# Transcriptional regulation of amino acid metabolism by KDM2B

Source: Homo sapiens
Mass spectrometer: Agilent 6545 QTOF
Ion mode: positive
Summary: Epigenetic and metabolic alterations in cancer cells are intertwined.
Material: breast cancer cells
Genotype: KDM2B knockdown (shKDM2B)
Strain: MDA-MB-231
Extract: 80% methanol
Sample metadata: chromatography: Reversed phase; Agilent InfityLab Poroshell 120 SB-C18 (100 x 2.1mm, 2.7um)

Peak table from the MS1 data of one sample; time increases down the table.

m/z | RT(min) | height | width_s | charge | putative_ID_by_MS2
295.189 | 13.81 | 3.7e6 | 4 | 1 |
792.499 | 13.81 | 2.3e6 | 5 | 2 |
191.143 | 13.81 | 1.7e6 | 4 | 1 |
334.222 | 13.82 | 1.6e6 | 5 | 1 | C16H32NO6+
255.243 | 13.84 | 2.2e6 | 6 | 1 |
785.489 | 13.85 | 2.5e6 | 4 | 2 |
88.113 | 13.86 | 3.7e6 | 8 | - |
195.101 | 13.91 | 1.4e7 | 5 | 1 |
167.070 | 13.91 | 2.1e6 | 5 | 1 |
241.227 | 13.93 | 3.6e6 | 4 | 1 | C14H29N2O+
230.247 | 13.95 | 3.0e6 | 4 | 1 |
290.268 | 13.98 | 2.7e6 | 4 | 1 |
133.079 | 13.99 | 1.5e6 | 122 | - |
200.237 | 14.01 | 1.6e6 | 4 | 1 | C13H30N+
294.227 | 14.02 | 2.6e6 | 4 | 1 |
332.149 | 14.11 | 4.1e7 | 4 | 1 |
149.060 | 14.11 | 3.0e7 | 4 | 1 |
315.122 | 14.11 | 2.2e7 | 4 | 1 |
360.180 | 14.11 | 1.5e7 | 4 | 1 |
105.034 | 14.11 | 1.7e6 | 3 | 1 |
337.104 | 14.11 | 1.7e6 | 4 | 1 |
305.222 | 14.12 | 2.5e6 | 4 | 1 |
273.205 | 14.14 | 1.9e6 | 5 | - |
262.201 | 14.14 | 1.8e6 | 5 | 1 |
230.247 | 14.15 | 1.8e7 | 5 | 1 |
172.169 | 14.18 | 2.8e6 | 5 | 1 |
283.274 | 14.21 | 2.5e6 | 5 | 1 |
269.258 | 14.21 | 2.5e6 | 20 | - | C16H33N2O+
258.206 | 14.22 | 1.2e7 | 4 | 1 |
407.112 | 14.22 | 2.2e6 | 4 | 1 | C23H19O7+
303.263 | 14.22 | 1.8e6 | 4 | 1 |
226.180 | 14.22 | 1.5e6 | 6 | 1 | C13H24NO2+
432.237 | 14.26 | 8.1e6 | 4 | 1 |
460.268 | 14.26 | 3.6e6 | 4 | 1 |
415.210 | 14.26 | 2.9e6 | 4 | 1 |
269.258 | 14.43 | 2.2e6 | 6 | 1 |
293.174 | 14.44 | 2.7e6 | 4 | 1 | C17H25O4+
272.222 | 14.50 | 2.8e6 | 4 | 1 |
291.101 | 14.53 | 2.1e6 | 4 | 1 |
325.201 | 14.54 | 1.6e6 | 5 | 1 |
304.299 | 14.56 | 6.0e6 | 4 | 1 |
228.196 | 14.66 | 1.4e7 | 6 | 1 | C13H26NO2+
242.211 | 14.66 | 5.8e6 | 5 | - |
319.295 | 14.66 | 2.3e6 | 5 | 1 |
349.107 | 14.95 | 1.8e6 | 4 | 1 |
343.295 | 14.98 | 4.9e6 | 5 | 1 | C19H39N2O3+
277.179 | 14.99 | 2.3e6 | 5 | 1 | C17H25O3+
161.096 | 14.99 | 1.9e6 | 4 | 1 |
327.078 | 15.02 | 5.1e6 | 3 | 1 |
186.185 | 15.04 | 1.6e6 | 4 | - |
332.331 | 15.08 | 2.5e6 | 5 | 1 |
269.258 | 15.10 | 1.7e6 | 4 | - | C16H33N2O+
242.283 | 15.10 | 1.5e6 | 4 | - |
296.222 | 15.11 | 5.9e7 | 4 | 1 |
107.049 | 15.11 | 4.9e6 | 4 | 1 |
324.253 | 15.11 | 3.0e6 | 4 | 1 |
298.346 | 15.13 | 1.7e6 | 4 | 1 |
235.169 | 15.17 | 9.9e6 | 4 | 1 |
427.118 | 15.19 | 5.3e7 | 5 | 1 |
219.174 | 15.27 | 1.1e7 | 4 | 1 | C15H23O+
557.406 | 15.27 | 2.1e6 | 3 | 1 | C32H53N4O4+
279.207 | 15.28 | 9.7e7 | 4 | 1 |
324.264 | 15.28 | 6.7e6 | 5 | 1 |
258.279 | 15.29 | 5.3e7 | 4 | 1 |
332.331 | 15.29 | 6.9e6 | 5 | 1 | C23H42N+
277.179 | 15.31 | 6.0e6 | 4 | - |
249.185 | 15.32 | 1.1e7 | 4 | 1 |
360.179 | 15.43 | 1.9e6 | 6 | 1 |
163.075 | 15.43 | 1.8e6 | 6 | - |
343.154 | 15.43 | 1.7e6 | 6 | 1 |
307.201 | 15.52 | 1.6e6 | 4 | 1 |
332.331 | 15.53 | 1.2e7 | 5 | 1 |
425.138 | 15.53 | 4.0e6 | 4 | 1 |
228.195 | 15.54 | 4.9e6 | 24 | 1 | C13H26NO2+
279.159 | 15.61 | 1.6e7 | 4 | 1 |
324.217 | 15.61 | 2.3e6 | 4 | 1 |
181.049 | 15.61 | 2.0e6 | 6 | - |
163.039 | 15.61 | 2.0e6 | 5 | - |
313.143 | 15.64 | 1.4e7 | 4 | 1 |
358.201 | 15.64 | 2.6e6 | 4 | 1 | C21H28NO4+
91.055 | 15.64 | 1.7e6 | 6 | 1 |
310.201 | 15.68 | 3.7e7 | 4 | 1 |
307.202 | 15.68 | 2.2e7 | 5 | 1 |
219.174 | 15.68 | 1.7e7 | 5 | 1 | C15H23O+
338.232 | 15.68 | 4.6e6 | 4 | 1 | C19H32NO4+
503.147 | 15.68 | 4.5e6 | 5 | 1 |
247.169 | 15.68 | 2.9e6 | 5 | 1 | C16H23O2+
352.259 | 15.68 | 2.3e6 | 5 | 1 |
253.227 | 15.75 | 1.5e6 | 7 | 1 |
200.200 | 15.77 | 6.2e6 | 4 | 1 | C12H26NO+
219.174 | 15.85 | 6.1e7 | 5 | 1 | C15H23O+
291.207 | 15.85 | 5.8e7 | 4 | 1 |
336.264 | 15.85 | 1.1e7 | 4 | 1 |
581.407 | 15.85 | 2.6e6 | 3 | 1 |
313.188 | 15.85 | 1.8e6 | 3 | - |
236.201 | 15.86 | 1.9e6 | 4 | 1 | C15H26NO+
284.330 | 15.88 | 2.7e6 | 4 | 1 |
285.242 | 15.99 | 1.5e7 | 5 | 1 | C17H33O3+
271.227 | 15.99 | 1.4e7 | 5 | 1 |
316.284 | 15.99 | 3.2e6 | 6 | 1 |
288.253 | 16.00 | 5.5e6 | 6 | 1 | C16H34NO3+
293.174 | 16.04 | 1.6e6 | 5 | 1 |
360.361 | 16.05 | 3.3e6 | 4 | 1 |
399.250 | 16.10 | 3.0e6 | 4 | 1 | C18H40O7P+
441.132 | 16.12 | 1.7e6 | 4 | 1 |
255.231 | 16.14 | 3.2e6 | 8 | 1 | C16H31O2+
310.237 | 16.16 | 7.1e6 | 4 | 1 |
319.201 | 16.18 | 5.0e6 | 4 | 1 |
360.361 | 16.27 | 5.5e6 | 4 | 1 | C25H46N+
371.327 | 16.27 | 4.0e6 | 5 | 1 | C21H43N2O3+
288.253 | 16.32 | 3.5e6 | 5 | 1 | C16H34NO3+
271.226 | 16.32 | 2.6e6 | 5 | 1 | C16H31O3+
285.242 | 16.32 | 1.9e6 | 5 | 1 | C17H33O3+
304.247 | 16.33 | 3.5e6 | 4 | 1 |
199.169 | 16.33 | 1.6e6 | 4 | - |
173.985 | 16.41 | 3.9e6 | 293 | - |
271.227 | 16.49 | 5.2e6 | 4 | 1 | C16H31O3+
288.253 | 16.49 | 2.3e6 | 4 | 1 | C16H34NO3+
253.216 | 16.49 | 1.6e6 | 5 | 1 | C16H29O2+
285.242 | 16.51 | 2.7e6 | 5 | 1 | C17H33O3+
316.284 | 16.53 | 1.6e6 | 6 | 1 |
299.257 | 16.53 | 1.6e6 | 6 | 1 |
281.247 | 16.54 | 2.2e6 | 4 | 1 | C18H33O2+
284.294 | 16.55 | 2.0e6 | 10 | - |
255.231 | 16.59 | 1.6e6 | 5 | 1 |
164.984 | 16.63 | 1.5e7 | 236 | - |
228.196 | 16.63 | 9.6e6 | 10 | 1 | C13H26NO2+
244.190 | 16.63 | 3.5e6 | 11 | 1 | C13H26NO3+
431.384 | 16.63 | 2.1e6 | 8 | 1 |
271.226 | 16.74 | 4.3e6 | 5 | 1 |
285.242 | 16.74 | 2.2e6 | 5 | 1 | C17H33O3+
132.958 | 16.91 | 3.3e6 | 236 | - |
299.257 | 16.96 | 8.6e6 | 7 | 1 | C18H35O3+
313.273 | 16.97 | 6.7e6 | 7 | 1 | C19H37O3+
344.315 | 16.97 | 1.6e6 | 7 | 1 | C20H42NO3+
219.174 | 16.98 | 1.8e6 | 7 | 1 |
316.284 | 17.01 | 3.9e6 | 8 | 1 | C18H38NO3+
283.263 | 17.01 | 2.6e6 | 11 | 1 |
360.323 | 17.01 | 2.1e6 | 11 | 1 |
338.341 | 17.02 | 1.1e8 | 13 | 1 | C22H44NO+
383.398 | 17.02 | 1.2e7 | 12 | 1 |
675.676 | 17.02 | 5.4e6 | 8 | 1 | C44H87N2O2+
355.367 | 17.02 | 2.2e6 | 15 | 1 |
288.253 | 17.02 | 1.8e6 | 4 | 1 |
271.226 | 17.03 | 2.4e6 | 4 | - | C16H31O3+
251.047 | 17.08 | 9.3e6 | 4 | 1 |
363.171 | 17.08 | 4.5e6 | 4 | 1 |
408.230 | 17.08 | 2.5e6 | 4 | 1 |
376.341 | 17.11 | 8.2e6 | 8 | 1 | MG 18:0, C21H42O4 [M+NH4]+
359.315 | 17.11 | 4.3e6 | 8 | - | MG 18:0, C21H42O4 [M+H]+
310.310 | 17.12 | 1.0e7 | 8 | 1 |
379.237 | 17.22 | 6.7e6 | 4 | 1 |
250.085 | 17.22 | 1.7e6 | 4 | - | C16H12NO2+
419.315 | 17.24 | 1.8e7 | 48 | 1 |
316.284 | 17.30 | 2.0e6 | 4 | 1 |
644.494 | 17.36 | 1.8e6 | 8 | 1 |
391.284 | 17.39 | 1.0e7 | 7 | 1 |
436.342 | 17.40 | 1.8e6 | 7 | 1 |
600.468 | 17.41 | 1.8e6 | 8 | 1 |
242.247 | 17.41 | 1.7e6 | 4 | 1 |
299.257 | 17.45 | 2.9e6 | 4 | 1 | C18H35O3+
316.284 | 17.45 | 1.6e6 | 4 | 1 |
283.262 | 17.48 | 1.6e6 | 6 | 1 |
102.128 | 17.51 | 1.9e7 | 294 | - | C6H16N+
299.257 | 17.66 | 2.0e6 | 4 | 1 |
464.374 | 17.67 | 3.6e6 | 45 | - | C28H50NO4+
664.457 | 17.67 | 3.2e6 | 24 | 1 |
663.453 | 17.72 | 6.9e6 | 23 | - |
680.478 | 17.72 | 4.2e6 | 23 | 1 |
708.510 | 17.72 | 2.2e6 | 24 | 1 |
570.458 | 17.73 | 5.0e6 | 10 | - | C29H64NO9+
614.482 | 17.75 | 4.6e6 | 10 | 1 |
658.510 | 17.76 | 2.5e6 | 9 | 1 |
336.325 | 17.78 | 2.6e6 | 6 | 1 |
340.357 | 17.80 | 1.9e6 | 10 | 1 |
482.405 | 17.81 | 1.8e6 | 10 | 1 |
526.431 | 17.82 | 3.5e6 | 10 | 1 | C27H60NO8+
456.459 | 17.82 | 3.3e6 | 32 | 1 |
571.460 | 17.82 | 1.6e6 | 10 | 1 |
494.319 | 17.86 | 3.7e6 | 7 | 1 |
537.536 | 17.87 | 9.0e6 | 23 | 1 |
256.263 | 17.87 | 8.0e6 | 4 | 1 |
582.592 | 17.87 | 1.6e6 | 23 | - |
103.131 | 17.96 | 1.5e6 | 243 | - |
427.432 | 18.04 | 6.8e6 | 67 | 1 |
433.330 | 18.04 | 4.8e6 | 39 | 1 |
411.401 | 18.04 | 2.7e6 | 94 | 1 |
475.297 | 18.04 | 1.6e6 | 12 | - |
559.492 | 18.04 | 1.6e6 | 54 | - |
348.310 | 18.06 | 9.3e6 | 4 | 1 |
331.283 | 18.06 | 7.3e6 | 4 | 1 |
363.274 | 18.06 | 2.3e6 | 53 | 1 |
353.266 | 18.06 | 2.0e6 | 4 | 1 |
313.273 | 18.06 | 1.9e6 | 5 | 1 |
496.421 | 18.14 | 2.2e6 | 12 | 1 |
540.446 | 18.15 | 3.1e6 | 7 | 1 |
584.473 | 18.15 | 2.2e6 | 6 | - |
88.113 | 18.20 | 6.9e6 | 264 | - |
87.081 | 18.20 | 6.3e6 | 90 | - |
565.566 | 18.20 | 5.9e6 | 30 | 1 |
101.096 | 18.20 | 1.8e6 | 73 | - |
104.107 | 18.21 | 4.7e6 | 48 | - |
366.372 | 18.23 | 1.7e6 | 11 | 1 |
133.034 | 18.38 | 1.8e6 | 15 | - |
181.038 | 18.48 | 3.7e6 | 36 | - |
116.986 | 18.56 | 8.0e6 | 40 | - |
158.012 | 18.57 | 1.7e6 | 35 | - |
149.012 | 18.58 | 1.9e7 | 39 | - |
105.072 | 18.60 | 1.9e6 | 252 | - |
166.985 | 18.74 | 1.9e6 | 210 | - |
175.985 | 18.74 | 1.7e6 | 287 | - |
163.987 | 18.80 | 1.6e6 | 35 | - |
151.005 | 19.10 | 4.9e6 | 75 | 1 |
132.958 | 19.16 | 3.1e6 | 142 | - |
118.979 | 19.29 | 4.9e6 | 87 | - |
196.003 | 19.60 | 9.3e6 | 79 | - |
136.989 | 19.60 | 2.4e6 | 88 | - |
173.029 | 19.77 | 4.0e6 | 70 | - |
163.977 | 20.07 | 1.0e7 | 146 | - |
